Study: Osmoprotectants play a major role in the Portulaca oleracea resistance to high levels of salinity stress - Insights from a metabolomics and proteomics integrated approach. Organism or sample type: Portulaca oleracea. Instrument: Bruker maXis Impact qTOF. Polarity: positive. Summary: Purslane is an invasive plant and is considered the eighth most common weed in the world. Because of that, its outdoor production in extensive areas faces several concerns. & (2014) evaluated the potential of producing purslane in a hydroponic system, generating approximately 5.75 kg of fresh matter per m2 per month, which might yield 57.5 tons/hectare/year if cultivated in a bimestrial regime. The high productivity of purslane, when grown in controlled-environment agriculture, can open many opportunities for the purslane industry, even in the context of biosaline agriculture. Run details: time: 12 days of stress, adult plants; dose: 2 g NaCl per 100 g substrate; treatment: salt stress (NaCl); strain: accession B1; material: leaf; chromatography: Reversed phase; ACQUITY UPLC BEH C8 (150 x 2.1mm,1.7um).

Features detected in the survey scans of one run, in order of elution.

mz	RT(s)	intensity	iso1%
521.471	452	1.6e3	-
415.436	452	1.4e3	-
398.409	452	9.8e2	-
894.319	452	8.5e2	-
481.478	452	2.0e3	-
874.973	452	8.6e2	-
858.690	452	8.2e2	-
699.550	453	1.3e3	-
338.387	453	1.4e3	-
306.894	453	9.7e2	-
537.445	454	1.4e3	-
913.665	454	1.0e3	-
868.125	454	8.2e2	-
322.917	455	1.3e3	-
435.362	455	1.8e3	-
341.306	455	1.3e3	-
954.686	455	1.1e3	-
1041.746	455	8.8e2	90
838.601	456	1.1e3	96
879.824	456	8.3e2	-
797.248	456	9.1e2	-
661.816	456	9.0e2	-
499.489	457	1.1e3	-
354.286	457	8.7e2	-
362.927	458	1.5e3	-
955.186	458	1.1e3	-
339.291	458	8.2e2	-
453.788	458	1.4e3	-
495.834	458	1.1e3	-
781.062	458	9.0e2	-
719.857	458	8.4e2	-
897.649	459	8.9e2	-
623.035	459	8.6e2	-
868.125	459	1.0e3	-
739.205	459	9.0e2	-
430.914	459	9.0e2	-
641.593	460	1.2e3	-
984.207	460	1.1e3	-
1072.806	460	8.8e2	-
875.305	460	8.8e2	-
438.380	461	9.6e2	-
780.559	462	1.1e3	-
874.968	462	9.6e2	-
832.242	462	8.2e2	-
797.918	463	1.1e3	-
983.706	463	8.3e2	-
763.607	463	8.8e2	-
833.246	464	9.0e2	-
1013.228	464	8.9e2	-
894.320	464	8.8e2	-
372.320	464	1.2e3	-
378.901	464	1.1e3	-
461.364	464	1.0e3	-
925.665	465	1.1e3	-
778.569	465	8.8e2	-
424.898	465	8.6e2	-
836.275	466	1.1e3	-
887.570	466	1.4e3	-
308.195	466	9.0e2	-
926.166	467	1.0e3	-
383.368	467	8.8e2	-
359.317	467	8.2e2	-
300.931	467	9.0e2	-
304.897	468	1.4e3	-
897.145	468	8.6e2	-
846.688	468	1.1e3	-
489.809	468	9.4e2	-
806.518	468	8.7e2	-
874.970	468	8.3e2	-
324.153	469	1.1e3	-
486.308	469	1.1e3	-
888.575	469	9.4e2	-
954.688	469	8.9e2	-
549.408	470	9.5e2	-
739.875	471	9.0e2	-
689.758	471	8.4e2	-
836.611	471	8.2e2	92
777.900	471	9.7e2	-
806.017	472	8.4e2	-
615.537	472	1.6e3	63
653.492	472	1.5e3	43
926.166	472	1.0e3	-
306.895	472	1.0e3	-
758.560	472	9.0e2	-
471.797	473	2.0e3	-
933.013	473	1.0e3	-
513.844	473	9.3e2	-
297.879	473	8.6e2	-
315.157	474	9.8e2	-
720.193	474	9.1e2	-
490.860	474	9.1e2	-
1521.977	474	8.8e2	-
700.509	474	8.8e2	-
810.082	476	1.1e3	-
664.470	477	8.6e2	-
297.879	477	1.2e3	-
1042.252	477	1.1e3	-
359.316	478	8.2e2	-
878.820	478	1.1e3	-
430.914	478	9.1e2	-
